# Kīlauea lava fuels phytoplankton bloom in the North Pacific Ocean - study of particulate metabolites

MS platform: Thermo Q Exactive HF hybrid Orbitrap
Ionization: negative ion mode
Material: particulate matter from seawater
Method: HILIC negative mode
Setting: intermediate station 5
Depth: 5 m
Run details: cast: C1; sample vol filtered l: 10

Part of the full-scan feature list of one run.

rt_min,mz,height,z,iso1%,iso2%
5.73,118.926,7.3e4,-,-,-
5.73,203.869,4.9e4,-,-,-
5.74,61.004,1.7e5,-,-,-
5.74,279.039,9.0e4,-,-,-
5.74,226.108,7.3e4,-,-,-
5.74,196.903,6.4e4,-,-,-
5.76,220.998,1.6e5,-,-,-
5.77,111.019,2.7e5,-,-,-
5.77,260.129,6.3e4,-,-,-
5.77,156.996,5.9e4,-,-,-
5.77,117.018,4.5e4,-,-,-
5.79,562.875,1.3e5,-,-,-
5.79,212.872,7.0e4,-,-,-
5.80,310.903,1.8e5,-,-,-
5.80,72.992,1.1e5,-,-,-
5.82,61.027,1.6e5,-,-,-
5.82,60.973,1.2e5,-,-,-
5.83,250.145,8.5e4,-,-,-
5.83,243.062,7.4e4,-,-,-
5.83,152.035,5.1e4,-,-,-
5.85,61.017,1.6e5,-,-,-
5.87,141.001,1.8e5,-,-,-
5.87,60.978,8.9e4,-,-,-
5.87,386.183,6.4e4,-,-,-
5.88,107.035,2.2e5,-,-,-
5.88,164.071,1.9e5,-,-,-
5.88,164.035,1.2e5,-,-,-
5.88,125.899,1.0e5,-,-,-
5.88,109.040,9.5e4,-,-,-
5.88,233.924,8.4e4,-,-,-
5.88,118.926,8.3e4,-,-,-
5.88,129.091,6.4e4,-,-,-
5.90,60.967,1.2e5,-,-,-
5.90,265.148,1.1e5,-,-,-
5.93,117.055,4.8e4,-,-,-
5.94,313.932,8.3e4,-,-,-
5.98,60.975,1.2e5,-,-,-
5.98,172.121,8.1e4,-,-,-
5.99,136.936,7.1e4,-,-,-
5.99,170.082,6.0e4,-,-,-
